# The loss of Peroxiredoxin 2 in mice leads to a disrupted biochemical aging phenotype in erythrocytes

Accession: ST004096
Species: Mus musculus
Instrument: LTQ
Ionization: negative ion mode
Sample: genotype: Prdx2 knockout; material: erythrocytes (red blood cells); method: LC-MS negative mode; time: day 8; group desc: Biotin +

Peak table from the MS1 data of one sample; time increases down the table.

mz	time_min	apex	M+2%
402.3	5.74	1.4e4	-
327.3	5.74	1.3e4	-
604.5	5.74	1.1e4	-
373.5	5.74	1.1e4	-
314.3	5.74	1.0e4	-
617.9	5.74	9.5e3	-
744.6	5.74	8.9e3	-
276.3	5.74	8.8e3	-
803.4	5.74	8.6e3	-
326.2	5.74	8.4e3	-
830.2	5.74	8.0e3	-
638.9	5.74	7.5e3	-
192.2	5.74	7.0e3	-
845.3	5.74	6.8e3	-
414.5	5.74	6.5e3	-
634.0	5.74	6.4e3	-
424.4	5.74	6.4e3	-
263.2	5.74	6.3e3	-
545.6	5.74	6.0e3	-
691.9	5.74	5.8e3	-
838.6	5.74	5.4e3	-
362.4	5.74	4.1e3	-
110.2	5.74	4.0e3	-
624.9	5.74	3.7e3	-
428.3	5.74	3.6e3	-
846.4	5.75	1.0e4	-
303.3	5.75	8.1e3	-
389.2	5.75	7.8e3	-
432.4	5.75	5.6e3	-
845.8	5.75	8.2e3	-
705.8	5.75	6.4e3	-
732.8	5.75	6.2e3	-
706.6	5.75	5.4e3	-
608.6	5.75	5.1e3	-
439.6	5.75	4.7e3	-
430.4	5.75	4.7e3	-
240.2	5.75	4.5e3	-
920.6	5.75	3.0e3	-
767.6	5.76	1.1e4	-
452.4	5.76	8.6e3	-
359.2	5.76	8.5e3	-
340.5	5.76	7.9e3	-
597.3	5.76	6.1e3	-
794.6	5.76	6.0e3	-
814.5	5.76	4.9e3	-
289.2	5.76	3.9e3	-
645.8	5.77	1.1e4	-
392.8	5.77	9.9e3	-
209.1	5.77	7.9e3	-
693.7	5.77	5.5e3	-
238.3	5.77	5.2e3	-
118.2	5.77	4.4e3	-
802.4	5.77	4.2e3	-
376.5	5.77	3.9e3	-
288.2	5.77	2.9e3	-
829.8	5.77	8.0e3	-
375.3	5.77	7.7e3	-
302.4	5.77	7.4e3	-
235.2	5.77	6.9e3	-
607.6	5.77	6.0e3	-
130.2	5.77	5.2e3	-
217.1	5.77	5.1e3	-
426.5	5.77	4.5e3	-
457.5	5.77	4.2e3	-
723.6	5.77	3.6e3	-
726.3	5.77	3.1e3	-
819.7	5.78	1.1e4	-
442.3	5.78	8.4e3	-
779.2	5.78	8.1e3	-
237.2	5.78	7.7e3	-
342.3	5.78	5.7e3	-
642.3	5.78	5.2e3	-
521.6	5.78	4.1e3	-
690.6	5.79	7.5e3	-
511.2	5.79	6.8e3	-
817.5	5.79	6.1e3	-
384.9	5.79	5.6e3	-
218.2	5.79	5.6e3	-
837.2	5.79	5.4e3	-
570.7	5.79	5.2e3	-
428.9	5.79	4.6e3	-
377.3	5.79	3.9e3	-
379.1	5.79	3.5e3	-
470.5	5.79	3.2e3	-
262.2	5.79	3.1e3	-
267.3	5.79	1.1e4	-
807.5	5.79	8.5e3	-
418.4	5.79	8.2e3	-
467.4	5.79	8.1e3	-
388.2	5.79	7.9e3	-
498.4	5.79	7.3e3	-
291.3	5.79	6.7e3	-
421.3	5.79	6.1e3	-
849.7	5.79	6.0e3	-
637.7	5.79	5.5e3	-
274.3	5.79	5.1e3	-
335.4	5.79	4.7e3	-
816.0	5.79	4.0e3	-
399.0	5.80	1.4e4	-
383.3	5.80	1.3e4	-
236.3	5.80	9.3e3	-
181.1	5.80	8.9e3	-
610.1	5.80	7.2e3	-
501.4	5.80	7.2e3	-
641.4	5.80	6.5e3	-
468.5	5.80	5.4e3	-
872.4	5.80	5.2e3	-
540.8	5.80	4.6e3	-
582.6	5.80	3.9e3	-
247.1	5.80	3.9e3	-
737.6	5.80	3.6e3	-
878.9	5.80	3.6e3	-
393.5	5.81	1.2e4	-
610.9	5.81	1.0e4	-
889.0	5.81	9.2e3	-
126.2	5.81	6.2e3	-
422.4	5.81	5.9e3	-
439.0	5.81	5.9e3	-
520.5	5.81	5.6e3	-
675.6	5.81	5.2e3	-
541.7	5.81	4.9e3	-
904.0	5.81	4.7e3	-
469.3	5.81	3.0e3	-
422.9	5.81	1.3e4	-
398.5	5.81	1.1e4	-
655.6	5.81	6.7e3	-
680.9	5.81	6.1e3	-
690.4	5.81	5.8e3	-
428.2	5.81	5.3e3	-
688.9	5.81	5.0e3	-
360.6	5.81	4.3e3	-
905.9	5.81	4.2e3	-
494.7	5.81	4.1e3	-
240.2	5.81	3.9e3	-
233.3	5.82	1.3e4	-
749.5	5.82	1.2e4	-
667.4	5.82	7.9e3	-
819.1	5.82	6.9e3	-
643.0	5.82	5.9e3	-
814.6	5.82	4.8e3	-
918.6	5.82	3.6e3	-
266.4	5.82	3.6e3	-
502.5	5.82	3.2e3	-
863.2	5.83	1.2e4	-
451.3	5.83	7.5e3	-
830.3	5.83	6.6e3	-
681.4	5.83	6.3e3	-
388.8	5.83	6.1e3	-
676.5	5.83	6.1e3	-
579.0	5.83	5.9e3	-
768.5	5.83	5.6e3	-
484.4	5.83	3.6e3	-
564.6	5.83	1.2e4	-
618.6	5.83	1.2e4	-
571.3	5.83	6.0e3	-
707.9	5.83	5.8e3	-
596.4	5.83	5.5e3	-
268.4	5.83	5.2e3	-
651.9	5.83	5.0e3	-
203.1	5.83	5.0e3	-
852.5	5.83	4.5e3	-
433.1	5.83	4.0e3	-
605.9	5.83	3.7e3	-
276.2	5.83	2.7e3	-
561.6	5.84	1.1e4	-
392.0	5.84	1.0e4	-
775.8	5.84	9.7e3	-
836.6	5.84	7.3e3	-
358.2	5.84	5.4e3	-
597.2	5.84	5.3e3	-
489.1	5.84	5.2e3	-
323.4	5.84	5.0e3	-
424.6	5.84	4.8e3	-
226.3	5.84	4.7e3	-
452.3	5.84	4.4e3	-
545.6	5.84	2.9e3	-
593.9	5.85	1.4e4	-
660.7	5.85	1.2e4	-
162.2	5.85	1.2e4	-
663.7	5.85	1.1e4	-
804.4	5.85	1.1e4	-
805.4	5.85	9.8e3	-
570.0	5.85	9.2e3	-
392.5	5.85	9.1e3	-
579.8	5.85	8.8e3	-
709.5	5.85	7.8e3	-
692.7	5.85	6.7e3	-
429.3	5.85	6.0e3	-
706.1	5.85	5.6e3	-
427.5	5.85	5.1e3	-
607.7	5.85	4.8e3	-
687.8	5.85	4.6e3	-
665.6	5.85	3.4e3	-
716.6	5.85	1.0e4	-
393.2	5.85	9.7e3	-
645.5	5.85	9.2e3	-
595.3	5.85	9.0e3	-
296.4	5.85	8.5e3	-
352.6	5.85	8.4e3	-
348.4	5.85	8.1e3	-
408.5	5.85	7.5e3	-
208.1	5.85	7.3e3	-
637.7	5.85	6.3e3	-
156.2	5.85	5.4e3	-
414.2	5.85	5.2e3	-
868.1	5.85	4.6e3	-
457.3	5.85	4.6e3	-
563.7	5.85	4.5e3	-
612.5	5.85	4.4e3	-
384.5	5.85	3.8e3	-
354.6	5.86	8.1e3	-
902.5	5.86	5.3e3	-
465.4	5.86	5.2e3	-
850.1	5.86	4.4e3	-
690.9	5.86	4.3e3	-
421.6	5.86	3.5e3	-
280.4	5.87	8.8e3	-
507.4	5.87	8.3e3	-
292.3	5.87	7.7e3	-
464.3	5.87	6.9e3	-
622.7	5.87	6.2e3	-
440.6	5.87	6.1e3	-
602.7	5.87	5.2e3	-
539.6	5.87	3.5e3	-
891.3	5.87	3.2e3	-
659.7	5.87	1.2e4	-
365.3	5.87	8.0e3	-
452.5	5.87	7.5e3	-
387.6	5.87	6.7e3	-
391.6	5.87	5.9e3	-
707.4	5.87	5.5e3	-
386.5	5.87	5.4e3	-
606.9	5.87	4.2e3	-
430.4	5.87	4.2e3	-
306.2	5.87	3.7e3	-
575.5	5.87	3.4e3	-
379.5	5.88	7.4e3	-
708.3	5.88	7.1e3	-
690.3	5.88	6.9e3	-
640.7	5.88	6.6e3	-
720.7	5.88	6.3e3	-
609.3	5.88	6.3e3	-
505.2	5.88	5.7e3	-
781.3	5.88	4.6e3	-
433.7	5.88	4.3e3	-
492.4	5.88	2.7e3	-
400.7	5.89	1.3e4	-
578.8	5.89	6.3e3	-
442.5	5.89	6.0e3	-
706.9	5.89	5.8e3	-
574.6	5.89	5.1e3	-
453.4	5.89	4.9e3	-
612.1	5.89	4.4e3	-
391.2	5.89	4.4e3	-
619.9	5.89	3.8e3	-
888.6	5.89	1.4e4	-
328.6	5.89	1.1e4	-
300.4	5.89	9.5e3	-
870.2	5.89	7.4e3	-
565.6	5.89	6.8e3	-
694.5	5.89	6.6e3	-
557.3	5.89	6.3e3	-
443.6	5.89	6.0e3	-
240.3	5.89	5.9e3	-
678.9	5.89	4.7e3	-
204.1	5.89	3.8e3	-
399.5	5.90	1.2e4	-
750.5	5.90	1.1e4	-
722.7	5.90	8.5e3	-
482.4	5.90	6.4e3	-
642.1	5.90	5.9e3	-
336.5	5.90	5.5e3	-
216.3	5.90	5.2e3	-
455.5	5.90	5.1e3	-
868.6	5.90	3.7e3	-
543.5	5.90	3.1e3	-
569.6	5.91	1.1e4	-
818.3	5.91	1.0e4	-
611.2	5.91	9.5e3	-
356.8	5.91	7.1e3	-
194.2	5.91	6.2e3	-
733.4	5.91	4.7e3	-
370.5	5.91	4.2e3	-
260.2	5.91	3.8e3	-
828.4	5.91	1.4e4	-
808.4	5.91	1.3e4	-
616.6	5.91	8.8e3	-
463.5	5.91	7.7e3	-
803.9	5.91	7.1e3	-
496.3	5.91	7.0e3	-
608.6	5.91	6.1e3	-
710.2	5.91	6.0e3	-
688.1	5.91	4.5e3	-
654.7	5.91	4.5e3	-
639.8	5.91	4.4e3	-
457.4	5.91	4.1e3	-
774.7	5.92	1.3e4	-
120.2	5.92	1.1e4	-
667.0	5.92	6.8e3	-
380.4	5.92	6.7e3	-
462.4	5.92	5.7e3	-
903.5	5.92	5.7e3	-
377.3	5.92	5.3e3	-
633.9	5.92	5.2e3	-
379.3	5.92	5.2e3	-
218.2	5.92	4.7e3	-
744.5	5.92	4.2e3	-
571.2	5.92	3.8e3	-
902.5	5.92	3.8e3	-
854.5	5.92	3.1e3	-
363.2	5.93	9.4e3	-
267.3	5.93	8.4e3	-
690.5	5.93	7.0e3	-
437.5	5.93	5.8e3	-
693.7	5.93	5.4e3	-
869.5	5.93	4.7e3	-
468.6	5.93	4.3e3	-
768.6	5.93	3.6e3	-
816.8	5.93	3.1e3	-
274.4	5.93	3.0e3	-
170.2	5.93	9.1e3	-
337.4	5.93	6.7e3	-
374.6	5.93	6.6e3	-
878.6	5.93	5.3e3	-
440.3	5.93	4.6e3	-
360.4	5.93	4.5e3	-
387.1	5.93	4.0e3	-
493.5	5.93	4.0e3	-
419.6	5.94	1.3e4	-
373.6	5.94	1.1e4	-
392.4	5.94	1.1e4	-
309.3	5.94	8.1e3	-
116.2	5.94	7.9e3	-
375.2	5.94	6.3e3	-
438.4	5.94	5.5e3	-
609.7	5.94	5.2e3	-
428.5	5.94	5.0e3	-
696.5	5.94	4.9e3	-
583.4	5.94	4.5e3	-
508.3	5.94	4.3e3	-
290.3	5.94	3.6e3	-
848.3	5.95	1.2e4	-
796.5	5.95	1.0e4	-
780.9	5.95	9.8e3	-
195.2	5.95	7.7e3	-
476.5	5.95	7.1e3	-
692.2	5.95	5.4e3	-
658.8	5.95	4.7e3	-
743.8	5.95	3.9e3	-
375.6	5.95	3.5e3	-
308.4	5.95	3.5e3	-
469.3	5.95	3.0e3	-
250.3	5.95	1.2e4	-
413.5	5.95	8.4e3	-
709.5	5.95	7.6e3	-
666.7	5.95	7.1e3	-
694.8	5.95	6.7e3	-
338.5	5.95	6.6e3	-
908.4	5.95	6.1e3	-
597.4	5.95	5.6e3	-
273.2	5.95	4.5e3	-
611.6	5.95	3.8e3	-
700.8	5.95	3.6e3	-
488.4	5.95	2.4e3	-
835.8	5.96	1.3e4	-
475.5	5.96	1.2e4	-
645.9	5.96	1.1e4	-
368.5	5.96	1.1e4	-
837.5	5.96	8.9e3	-
326.7	5.96	8.0e3	-
419.3	5.96	7.1e3	-
908.0	5.96	6.7e3	-
870.5	5.96	5.8e3	-
596.4	5.96	5.7e3	-
695.6	5.96	5.5e3	-
202.2	5.96	5.5e3	-
688.5	5.96	4.6e3	-
641.0	5.96	4.5e3	-
394.3	5.96	4.3e3	-
579.4	5.96	3.8e3	-
570.3	5.96	3.7e3	-
453.3	5.96	2.6e3	-
795.2	5.96	2.6e3	-
150.2	5.97	1.3e4	-
442.9	5.97	7.0e3	-
721.5	5.97	6.7e3	-
378.5	5.97	4.0e3	-
553.7	5.97	3.7e3	-
395.5	5.97	8.9e3	-
366.8	5.97	7.1e3	-
441.6	5.97	7.0e3	-
731.6	5.97	6.8e3	-
703.6	5.97	4.5e3	-
852.6	5.97	3.7e3	-
842.4	5.97	3.4e3	-
766.6	5.98	1.1e4	-
461.4	5.98	8.1e3	-
489.2	5.98	6.0e3	-
292.4	5.98	4.3e3	-
304.4	5.98	4.1e3	-
